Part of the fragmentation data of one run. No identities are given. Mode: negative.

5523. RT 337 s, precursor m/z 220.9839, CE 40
220.987 / 999
214.062 / 145
206.061 / 34
206.023 / 54
201.018 / 56
200.999 / 207
192.989 / 138
188.048 / 69
181.012 / 70
180.993 / 190
177.055 / 95
173.004 / 85
172.987 / 28
170.987 / 83
162.031 / 627
160.987 / 48
157.010 / 55
154.992 / 790
152.995 / 118
137.022 / 30
137.001 / 98
134.038 / 29
132.990 / 63
130.994 / 29
118.995 / 29
116.995 / 134
104.995 / 151
92.996 / 30

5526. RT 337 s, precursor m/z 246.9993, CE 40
247.003 / 999
227.016 / 167
226.994 / 698
207.009 / 209
206.990 / 709
199.001 / 298
198.983 / 166
187.001 / 189
183.009 / 82
182.989 / 65
180.989 / 127
179.013 / 76
178.992 / 733
170.989 / 105
166.994 / 84
163.002 / 88
159.006 / 107
140.995 / 242
139.000 / 82
132.990 / 116
130.992 / 269
128.995 / 143
119.010 / 101
118.993 / 61
116.994 / 168
108.990 / 85
92.995 / 62
75.008 / 102

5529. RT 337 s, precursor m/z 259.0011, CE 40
259.005 / 480
239.016 / 58
238.995 / 333
230.990 / 57
219.010 / 96
218.990 / 236
215.015 / 49
211.002 / 62
199.003 / 105
195.005 / 252
192.989 / 363
191.014 / 48
190.993 / 247
182.989 / 41
178.996 / 57
174.998 / 810
171.104 / 43
171.008 / 60
170.989 / 57
154.992 / 999
152.997 / 59
151.001 / 42
147.007 / 41
142.992 / 127
140.997 / 49
116.996 / 62
102.949 / 42
92.995 / 42

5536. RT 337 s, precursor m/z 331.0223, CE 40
311.021 / 391
300.998 / 999
290.992 / 372
267.030 / 520
250.997 / 379
247.024 / 367
246.997 / 542
242.991 / 360
229.013 / 325
227.015 / 684
226.993 / 735
214.995 / 321
207.010 / 988
206.989 / 709
202.996 / 306
195.066 / 421
194.989 / 330
188.998 / 323
187.001 / 801
179.013 / 409
178.994 / 940
166.994 / 561
163.017 / 656
159.006 / 639
143.012 / 538
140.997 / 465
139.001 / 364
128.997 / 460

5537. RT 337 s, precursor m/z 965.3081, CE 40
841.055 / 351
367.106 / 458
301.024 / 889
300.965 / 999
250.880 / 337
205.052 / 427
190.029 / 430
170.926 / 287

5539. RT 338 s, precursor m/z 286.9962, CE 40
286.999 / 300
266.991 / 307
247.003 / 122
238.997 / 81
226.994 / 183
223.000 / 235
218.989 / 181
207.009 / 88
206.989 / 180
202.993 / 708
199.002 / 98
190.993 / 126
182.987 / 999
178.995 / 184
175.001 / 63
170.989 / 93
163.019 / 112
154.992 / 437
152.997 / 63
143.012 / 66
140.996 / 95
132.991 / 73
116.995 / 805
108.991 / 69
96.959 / 193
92.995 / 121
85.029 / 80
59.013 / 113

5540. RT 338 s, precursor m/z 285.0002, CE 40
268.943 / 249
264.995 / 738
256.989 / 183
244.988 / 870
224.998 / 296
221.006 / 191
220.986 / 426
216.990 / 999
204.994 / 202
200.999 / 343
197.005 / 189
181.010 / 325
180.993 / 475
178.992 / 643
176.998 / 235
168.993 / 288
161.003 / 305
154.992 / 511
152.995 / 295
146.987 / 402
140.995 / 262
137.001 / 229
132.990 / 380
128.995 / 505
120.991 / 181
116.995 / 332
94.994 / 239
92.995 / 260

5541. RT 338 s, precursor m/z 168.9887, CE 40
168.989 / 999
149.003 / 50
148.987 / 13
143.119 / 5
140.996 / 9
128.995 / 105
125.098 / 9
121.915 / 5
121.010 / 5
120.991 / 16
119.011 / 12
113.902 / 5
99.005 / 8
92.995 / 15
68.995 / 9

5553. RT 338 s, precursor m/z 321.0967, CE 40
321.099 / 756
300.994 / 139
280.986 / 96
253.108 / 999
237.017 / 91
217.010 / 121
216.989 / 126
209.118 / 264
197.004 / 209
193.050 / 184
191.107 / 258
179.035 / 83
176.996 / 177
175.039 / 415
169.008 / 96
166.992 / 79
165.091 / 266
161.023 / 110
160.016 / 246
156.990 / 93
147.081 / 186
143.012 / 82
135.044 / 87
134.036 / 341
133.029 / 79
128.995 / 287
123.005 / 80
59.013 / 85

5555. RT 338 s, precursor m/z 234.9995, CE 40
235.003 / 739
215.015 / 208
214.993 / 999
214.815 / 264
206.988 / 207
195.007 / 174
194.987 / 921
187.001 / 155
178.994 / 84
175.000 / 131
170.989 / 209
167.012 / 76
166.992 / 716
151.019 / 94
147.005 / 101
144.991 / 60
140.996 / 73
136.986 / 80
131.011 / 94
128.995 / 406
120.991 / 63
116.995 / 297
111.005 / 85
104.995 / 81
99.005 / 59
92.994 / 110
87.008 / 57
68.995 / 129

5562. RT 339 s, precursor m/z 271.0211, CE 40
256.038 / 687
251.023 / 337
250.993 / 766
231.012 / 404
230.991 / 726
223.002 / 384
215.790 / 568
211.001 / 469
210.981 / 395
207.028 / 291
207.008 / 251
204.989 / 999
202.995 / 917
190.996 / 257
187.020 / 386
187.001 / 790
183.008 / 382
182.989 / 540
167.013 / 435
166.992 / 676
164.998 / 253
154.992 / 521
147.005 / 597
128.995 / 399
117.016 / 253
116.995 / 627
108.990 / 243
92.995 / 395

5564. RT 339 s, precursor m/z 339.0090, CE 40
339.010 / 999
319.009 / 172
300.990 / 295
298.994 / 338
275.019 / 244
271.160 / 184
255.013 / 219
250.998 / 219
235.000 / 370
230.990 / 171
216.057 / 506
216.031 / 206
214.996 / 489
204.993 / 214
202.995 / 197
194.990 / 570
187.001 / 235
182.990 / 166
178.995 / 164
171.008 / 225
166.994 / 517
164.997 / 174
146.989 / 264
128.996 / 408
120.991 / 164
116.996 / 241
92.995 / 184
59.013 / 228

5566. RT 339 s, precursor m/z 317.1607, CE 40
317.164 / 923
296.999 / 219
276.995 / 176
256.988 / 196
253.014 / 178
243.123 / 427
233.006 / 207
232.986 / 183
228.989 / 199
225.113 / 564
214.993 / 141
212.997 / 440
207.102 / 208
199.133 / 160
192.993 / 332
185.005 / 126
181.123 / 163
172.987 / 135
169.010 / 231
166.991 / 190
164.996 / 286
149.003 / 168
144.990 / 218
128.995 / 232
116.994 / 291
112.984 / 999
99.008 / 142
92.995 / 135

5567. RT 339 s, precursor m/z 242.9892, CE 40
242.991 / 999
225.113 / 85
223.003 / 197
222.985 / 374
214.993 / 78
203.014 / 81
202.996 / 267
195.008 / 80
194.988 / 376
183.008 / 79
182.990 / 122
176.998 / 68
175.002 / 88
174.955 / 395
166.992 / 211
159.007 / 77
156.990 / 116
154.994 / 109
152.996 / 171
146.986 / 96
146.960 / 284
132.991 / 67
130.992 / 181
128.996 / 916
116.995 / 132
92.995 / 84
68.995 / 91
58.993 / 67

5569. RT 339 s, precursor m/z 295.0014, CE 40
295.003 / 999
274.992 / 210
266.991 / 99
254.988 / 222
234.981 / 304
230.990 / 85
227.129 / 130
226.994 / 175
223.061 / 124
216.096 / 136
216.070 / 79
208.039 / 67
207.008 / 79
206.989 / 377
191.013 / 82
190.994 / 140
187.000 / 93
182.988 / 92
178.992 / 258
171.007 / 150
168.991 / 139
166.994 / 85
163.001 / 67
140.995 / 167
128.996 / 79
116.995 / 85
101.024 / 95
68.995 / 110

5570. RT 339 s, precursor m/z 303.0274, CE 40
284.974 / 999
282.986 / 480
268.943 / 237
262.994 / 265
254.990 / 157
242.991 / 201
235.003 / 138
216.989 / 340
216.064 / 145
214.993 / 229
206.989 / 143
199.001 / 220
198.983 / 159
194.989 / 238
179.014 / 232
178.994 / 255
170.988 / 372
166.994 / 168
159.006 / 217
154.992 / 209
142.991 / 171
140.997 / 149
128.995 / 220
116.996 / 154
111.006 / 156
103.000 / 158
96.959 / 297
92.995 / 225

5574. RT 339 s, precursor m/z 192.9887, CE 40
192.989 / 999
178.027 / 232
175.112 / 14
173.021 / 17
173.002 / 67
172.985 / 70
164.996 / 28
153.015 / 16
152.996 / 66
150.032 / 20
149.097 / 51
149.060 / 99
149.022 / 13
144.990 / 69
137.024 / 43
134.036 / 619
133.028 / 13
132.989 / 36
128.996 / 14
121.028 / 13
117.034 / 29
116.995 / 30
104.995 / 22

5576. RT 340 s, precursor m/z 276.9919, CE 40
276.994 / 211
262.049 / 64
257.013 / 100
256.988 / 196
247.028 / 51
236.999 / 115
228.989 / 142
216.991 / 158
215.077 / 44
212.996 / 218
209.005 / 73
192.989 / 999
190.995 / 52
188.997 / 158
173.004 / 41
169.010 / 51
168.992 / 69
164.997 / 63
161.003 / 53
152.997 / 42
145.068 / 87
144.992 / 42
142.995 / 41
140.995 / 105
128.995 / 78
127.058 / 77
116.995 / 74
90.986 / 49

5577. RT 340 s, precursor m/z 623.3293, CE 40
519.323 / 249
326.135 / 151
315.051 / 788
314.047 / 306
301.002 / 242
300.030 / 271
299.022 / 304
271.027 / 316
243.033 / 229
216.893 / 999
59.013 / 217

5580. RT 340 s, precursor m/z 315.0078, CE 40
315.009 / 999
301.013 / 60
300.970 / 64
295.005 / 155
274.993 / 173
266.985 / 109
254.986 / 179
250.995 / 61
234.981 / 249
231.026 / 87
230.986 / 95
226.993 / 107
213.015 / 84
211.018 / 142
210.982 / 70
206.987 / 228
202.994 / 75
191.013 / 248
190.993 / 87
182.988 / 102
178.993 / 157
171.005 / 219
166.993 / 75
163.018 / 73
151.000 / 63
143.011 / 64
140.995 / 101
116.994 / 132

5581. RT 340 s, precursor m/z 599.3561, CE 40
594.582 / 158
581.350 / 193
539.338 / 420
521.326 / 999
351.335 / 168
300.998 / 598
264.848 / 165
157.099 / 502
145.964 / 154
71.013 / 197
59.013 / 895

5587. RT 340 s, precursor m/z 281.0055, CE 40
281.010 / 999
261.004 / 263
260.981 / 156
240.994 / 399
232.987 / 219
221.006 / 158
220.987 / 112
217.012 / 109
216.989 / 123
212.997 / 166
204.992 / 172
200.997 / 129
197.003 / 326
194.987 / 260
192.993 / 156
177.018 / 129
176.999 / 283
173.004 / 121
170.987 / 137
166.992 / 200
164.998 / 137
156.990 / 128
152.996 / 131
149.003 / 112
144.990 / 157
132.991 / 112
128.995 / 213
116.995 / 228

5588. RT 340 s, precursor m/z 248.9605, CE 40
229.013 / 190
228.994 / 375
221.005 / 90
220.986 / 70
215.155 / 83
215.128 / 92
209.006 / 210
208.987 / 120
200.999 / 128
188.997 / 269
185.005 / 66
182.987 / 216
181.089 / 60
181.011 / 104
180.993 / 172
168.992 / 93
164.998 / 165
161.004 / 167
160.986 / 62
154.992 / 129
152.995 / 74
140.995 / 167
132.990 / 110
118.994 / 84
116.995 / 262
112.985 / 999
92.995 / 69
59.013 / 72

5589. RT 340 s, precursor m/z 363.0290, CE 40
323.003 / 525
302.993 / 613
300.977 / 501
256.987 / 400
239.017 / 595
238.996 / 647
228.992 / 384
219.010 / 716
218.989 / 618
214.993 / 836
211.003 / 466
206.989 / 379
199.001 / 999
195.026 / 481
194.989 / 412
190.995 / 931
178.995 / 673
175.019 / 739
171.008 / 628
166.994 / 386
155.013 / 607
128.997 / 385
116.996 / 517
113.024 / 417
101.024 / 369
89.024 / 496
71.013 / 525
59.013 / 593

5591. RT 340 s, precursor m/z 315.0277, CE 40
295.005 / 863
274.994 / 632
266.986 / 563
254.986 / 768
247.002 / 248
234.981 / 999
231.026 / 318
230.985 / 403
228.991 / 280
226.993 / 457
213.893 / 736
213.867 / 506
213.015 / 347
211.019 / 523
206.988 / 976
191.013 / 940
190.993 / 422
188.997 / 318
187.000 / 253
182.987 / 439
178.992 / 617
171.005 / 874
166.993 / 319
163.018 / 268
143.011 / 329
140.995 / 389
116.994 / 528
59.013 / 267

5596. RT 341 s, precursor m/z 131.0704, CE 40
124.727 / 952
124.309 / 931
73.236 / 952
66.195 / 902
64.433 / 999
62.361 / 943

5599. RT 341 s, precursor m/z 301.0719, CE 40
301.076 / 999
286.048 / 467
285.041 / 267
280.989 / 95
271.025 / 50
269.046 / 147
268.038 / 61
260.982 / 61
257.046 / 96
252.989 / 45
243.030 / 96
240.990 / 54
240.043 / 48
239.035 / 62
232.983 / 87
217.012 / 98
216.991 / 50
215.034 / 52
204.991 / 46
197.003 / 234
194.987 / 86
176.996 / 186
166.992 / 59
156.990 / 86
149.001 / 59
128.995 / 110
116.995 / 59
92.994 / 46

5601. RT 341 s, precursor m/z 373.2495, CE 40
373.254 / 143
355.241 / 31
329.140 / 999
303.206 / 34
299.129 / 71
284.106 / 244
283.097 / 130
269.081 / 45
268.075 / 48
259.172 / 53
209.129 / 60
178.063 / 48
177.054 / 38
175.076 / 113
164.047 / 34
163.039 / 35
161.060 / 100
160.052 / 119
159.044 / 104
150.031 / 35
148.052 / 71
147.044 / 304
146.036 / 64
136.052 / 48
134.037 / 43
121.028 / 102
109.028 / 76
95.048 / 34

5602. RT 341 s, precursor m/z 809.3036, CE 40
301.008 / 772
300.966 / 468
213.756 / 287
203.162 / 241
195.067 / 330
178.869 / 244
165.056 / 737
150.033 / 999

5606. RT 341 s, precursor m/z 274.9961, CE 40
274.999 / 999
255.018 / 108
254.991 / 345
235.005 / 151
234.984 / 205
231.006 / 343
226.993 / 179
219.768 / 129
214.993 / 155
210.999 / 248
207.008 / 93
206.989 / 334
190.995 / 225
187.002 / 112
178.992 / 258
170.989 / 270
166.995 / 117
161.002 / 745
142.992 / 187
140.995 / 444
128.995 / 124
120.990 / 668
118.993 / 92
116.996 / 98
92.994 / 314
90.999 / 105
70.993 / 86
68.995 / 89

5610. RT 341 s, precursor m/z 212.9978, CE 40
213.000 / 999
193.011 / 204
192.993 / 654
185.003 / 46
173.023 / 28
173.004 / 199
172.987 / 195
168.989 / 504
164.996 / 305
153.017 / 35
152.995 / 107
151.114 / 35
149.001 / 52
147.007 / 22
145.009 / 41
144.990 / 261
143.013 / 29
142.993 / 52
137.001 / 48
132.991 / 25
129.016 / 31
128.995 / 80
125.001 / 45
116.995 / 159
104.996 / 26
94.994 / 34
68.995 / 27
59.013 / 41

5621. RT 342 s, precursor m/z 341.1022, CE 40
341.104 / 999
326.080 / 191
320.998 / 27
311.057 / 89
300.989 / 54
297.114 / 167
282.090 / 196
281.082 / 48
273.040 / 46
267.066 / 613
266.060 / 48
252.993 / 29
249.055 / 49
239.071 / 105
237.056 / 45
236.996 / 45
221.061 / 36
216.990 / 56
211.076 / 35
205.048 / 81
188.997 / 29
179.055 / 51
119.034 / 32
118.980 / 41
101.023 / 29
89.023 / 80
71.013 / 50
59.013 / 73

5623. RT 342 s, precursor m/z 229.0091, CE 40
229.012 / 999
217.999 / 68
209.023 / 84
209.005 / 649
208.986 / 218
189.017 / 107
188.997 / 729
185.005 / 56
181.010 / 259
180.992 / 376
169.011 / 82
168.992 / 164
164.998 / 82
161.003 / 432
160.986 / 166
159.008 / 66
152.996 / 275
142.992 / 148
140.995 / 390
137.003 / 53
132.990 / 146
116.995 / 145
112.985 / 56
108.991 / 66
94.994 / 65
92.995 / 214
68.995 / 62
65.003 / 62

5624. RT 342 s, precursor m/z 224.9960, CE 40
208.976 / 447
207.102 / 100
204.990 / 999
197.005 / 40
185.005 / 75
184.987 / 85
181.123 / 75
176.996 / 192
164.998 / 62
163.114 / 28
161.003 / 31
157.086 / 34
156.990 / 142
154.994 / 72
150.990 / 27
149.001 / 34
140.996 / 68
132.990 / 47
130.993 / 30
128.995 / 105
116.995 / 33
108.991 / 29
97.029 / 31
92.995 / 127
89.024 / 29
74.990 / 32
68.995 / 51
59.013 / 56

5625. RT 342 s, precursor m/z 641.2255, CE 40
641.224 / 999
504.411 / 177
468.342 / 148
417.161 / 188
324.268 / 164
300.991 / 598
223.062 / 797
208.040 / 339
207.068 / 444
193.015 / 268
192.045 / 412
191.036 / 279
181.052 / 325
177.020 / 207
176.013 / 227
168.044 / 433
167.037 / 179
166.028 / 170
165.021 / 191
153.056 / 336
153.020 / 161
138.032 / 252
68.998 / 146

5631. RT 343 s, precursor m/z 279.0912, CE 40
279.091 / 999
259.005 / 123
238.994 / 199
231.010 / 35
230.990 / 50
219.009 / 40
218.990 / 168
216.941 / 80
214.996 / 40
211.001 / 80
210.980 / 48
202.995 / 35
199.134 / 174
199.000 / 58
195.009 / 39
194.989 / 41
192.989 / 95
190.992 / 182
182.989 / 63
175.003 / 50
166.994 / 35
163.002 / 38
151.019 / 38
142.994 / 34
140.997 / 33
130.992 / 50
116.995 / 58
96.959 / 941

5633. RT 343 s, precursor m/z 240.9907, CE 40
240.993 / 644
221.006 / 359
220.987 / 999
216.895 / 120
200.997 / 342
197.118 / 175
193.011 / 62
192.992 / 280
181.012 / 83
180.993 / 183
177.016 / 100
176.998 / 60
173.004 / 172
172.987 / 84
170.989 / 109
164.998 / 71
157.007 / 314
154.992 / 839
152.995 / 153
144.990 / 88
139.104 / 56
137.096 / 99
137.001 / 293
128.996 / 58
116.995 / 169
104.995 / 213
92.995 / 138
59.013 / 141

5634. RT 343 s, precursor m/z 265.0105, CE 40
245.008 / 411
244.987 / 820
224.997 / 483
221.081 / 113
216.989 / 999
205.011 / 102
204.993 / 346
197.005 / 191
194.990 / 141
193.050 / 610
184.987 / 135
181.010 / 134
178.992 / 622
176.996 / 359
175.039 / 552
166.992 / 110
161.023 / 106
161.001 / 157
160.016 / 209
156.992 / 231
149.059 / 132
137.003 / 97
134.036 / 541
130.993 / 110
128.995 / 267
116.995 / 169
96.959 / 114
89.023 / 253

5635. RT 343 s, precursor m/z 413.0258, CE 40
413.026 / 999
353.010 / 218
309.021 / 243
301.007 / 276
300.971 / 175
269.008 / 455
264.992 / 185
249.001 / 448
245.024 / 181
240.992 / 412
228.994 / 470
225.017 / 397
221.006 / 226
218.990 / 211
216.991 / 212
205.008 / 777
202.995 / 254
200.999 / 409
194.988 / 208
185.002 / 631
180.991 / 333
178.994 / 214
173.003 / 270
164.998 / 342
132.990 / 227
128.998 / 178
92.996 / 195
59.013 / 393

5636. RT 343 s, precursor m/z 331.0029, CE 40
311.021 / 288
290.994 / 659
263.089 / 735
250.998 / 354
247.002 / 452
242.991 / 353
227.015 / 459
226.992 / 691
216.992 / 275
214.995 / 348
207.009 / 649
206.989 / 660
202.996 / 410
199.002 / 298
195.105 / 402
194.989 / 392
193.050 / 999
187.003 / 492
184.099 / 279
182.990 / 303
178.994 / 977
163.019 / 296
159.007 / 333
140.997 / 423
139.001 / 317
134.038 / 379
130.088 / 363
116.996 / 326

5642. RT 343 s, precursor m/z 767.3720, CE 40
489.229 / 378
419.875 / 380
352.267 / 319
331.241 / 368
300.987 / 999
206.009 / 458
105.878 / 298
99.044 / 308

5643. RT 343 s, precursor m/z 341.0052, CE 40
341.009 / 176
326.080 / 311
323.092 / 51
320.997 / 46
311.056 / 148
300.995 / 51
297.113 / 294
282.090 / 322
281.082 / 80
273.040 / 64
267.066 / 999
267.035 / 39
266.058 / 76
250.064 / 42
249.056 / 91
239.071 / 179
237.056 / 57
236.996 / 110
221.061 / 55
218.009 / 66
216.989 / 146
211.076 / 49
205.048 / 88
179.055 / 66
101.024 / 39
89.023 / 92
71.013 / 60
59.013 / 107

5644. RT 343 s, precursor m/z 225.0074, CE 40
225.006 / 597
217.198 / 42
208.976 / 546
207.102 / 80
204.989 / 999
204.969 / 41
204.958 / 31
197.005 / 34
185.004 / 53
184.987 / 71
181.123 / 54
176.996 / 141
164.996 / 47
161.004 / 35
157.088 / 25
156.990 / 113
154.992 / 62
150.988 / 34
149.003 / 25
140.995 / 48
130.992 / 33
128.995 / 77
116.995 / 28
97.029 / 26
92.995 / 103
74.990 / 48
68.995 / 43
59.013 / 37

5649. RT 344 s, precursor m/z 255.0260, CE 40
235.023 / 129
235.002 / 512
234.983 / 187
217.752 / 157
215.015 / 247
214.996 / 999
211.134 / 329
207.008 / 105
206.989 / 332
195.008 / 205
194.989 / 706
190.995 / 203
187.001 / 237
178.992 / 254
175.002 / 116
171.025 / 107
170.988 / 372
166.994 / 500
153.093 / 109
151.017 / 338
142.992 / 283
140.995 / 228
131.011 / 160
128.995 / 346
116.995 / 161
111.005 / 114
104.995 / 135
92.995 / 241

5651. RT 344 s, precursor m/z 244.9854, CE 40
244.986 / 147
225.019 / 36
224.996 / 153
218.015 / 25
216.989 / 102
205.010 / 39
204.990 / 230
197.005 / 31
185.004 / 31
184.987 / 44
180.989 / 999
180.964 / 33
178.992 / 91
176.996 / 86
161.003 / 22
156.990 / 58
140.994 / 21
130.992 / 21
128.995 / 56
68.995 / 40

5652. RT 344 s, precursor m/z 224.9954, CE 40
208.976 / 528
207.103 / 69
204.989 / 999
204.969 / 33
204.958 / 26
197.005 / 37
185.004 / 60
184.987 / 75
181.123 / 34
176.996 / 143
164.998 / 55
161.004 / 21
156.992 / 117
154.992 / 58
150.988 / 26
149.000 / 24
140.996 / 42
132.991 / 22
130.991 / 24
128.995 / 72
116.996 / 23
92.995 / 83
74.990 / 35
68.995 / 47
59.013 / 33

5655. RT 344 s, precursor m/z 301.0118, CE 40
286.049 / 999
285.041 / 615
280.989 / 242
271.025 / 111
269.046 / 338
268.037 / 128
260.983 / 192
257.047 / 158
243.030 / 211
240.994 / 154
239.035 / 147
232.982 / 210
217.012 / 241
216.991 / 130
215.033 / 105
214.818 / 243
212.999 / 117
204.989 / 139
197.003 / 521
194.987 / 238
176.996 / 406
169.007 / 104
166.992 / 156
156.990 / 171
149.001 / 121
128.995 / 279
116.995 / 154
96.959 / 354

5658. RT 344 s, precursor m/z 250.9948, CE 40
250.998 / 999
231.010 / 299
230.991 / 511
223.001 / 77
211.002 / 296
210.984 / 300
203.014 / 59
202.995 / 288
191.015 / 74
190.995 / 304
187.001 / 77
183.066 / 407
183.008 / 147
182.989 / 406
171.008 / 59
167.013 / 64
166.994 / 127
164.998 / 73
163.002 / 91
154.992 / 94
147.007 / 128
144.990 / 87
140.997 / 74
139.076 / 226
135.007 / 61
116.995 / 352
96.959 / 105
92.996 / 70

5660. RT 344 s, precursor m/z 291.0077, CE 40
291.012 / 326
271.006 / 173
270.984 / 43
250.995 / 230
242.990 / 49
231.010 / 46
230.986 / 193
227.012 / 152
223.060 / 109
223.001 / 104
215.800 / 129
210.984 / 60
208.037 / 61
207.005 / 550
204.989 / 146
202.992 / 175
194.988 / 52
193.015 / 53
186.998 / 999
183.007 / 57
182.989 / 51
178.994 / 47
166.992 / 648
159.007 / 44
154.993 / 48
130.992 / 69
116.995 / 248
92.995 / 75

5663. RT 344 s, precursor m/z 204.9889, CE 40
204.989 / 999
190.026 / 18
185.024 / 21
185.004 / 110
184.986 / 31
179.070 / 8
176.998 / 32
165.016 / 12
164.996 / 168
163.002 / 7
157.010 / 18
156.992 / 49
154.992 / 58
144.990 / 50
140.995 / 13
137.001 / 46
135.007 / 12
128.995 / 33
120.991 / 9
118.993 / 13
117.015 / 7
116.995 / 102
99.004 / 16
94.994 / 9
92.995 / 19
90.999 / 9
75.008 / 14
68.995 / 63

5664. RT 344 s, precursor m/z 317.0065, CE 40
296.999 / 140
276.996 / 127
268.989 / 62
256.989 / 190
249.002 / 59
233.007 / 67
232.986 / 72
228.990 / 140
214.993 / 73
213.018 / 66
213.000 / 156
204.992 / 62
200.999 / 60
193.011 / 75
192.993 / 112
190.993 / 71
180.975 / 92
173.004 / 85
169.010 / 85
166.992 / 76
164.996 / 151
152.998 / 66
144.990 / 79
140.997 / 63
128.996 / 86
116.995 / 157
112.985 / 999
92.995 / 88

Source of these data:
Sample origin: Triticum aestivum
MS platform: Thermo Q Exactive HF-X Orbitrap
Preparation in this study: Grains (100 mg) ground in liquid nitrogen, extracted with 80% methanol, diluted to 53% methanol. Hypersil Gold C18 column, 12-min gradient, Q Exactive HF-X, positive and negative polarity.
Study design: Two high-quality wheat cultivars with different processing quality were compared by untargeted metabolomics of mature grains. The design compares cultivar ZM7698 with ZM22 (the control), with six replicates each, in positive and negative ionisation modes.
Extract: 80% methanol
Strain: Zhoumai 22
Material: grain
Method: negative polarity, C18
Data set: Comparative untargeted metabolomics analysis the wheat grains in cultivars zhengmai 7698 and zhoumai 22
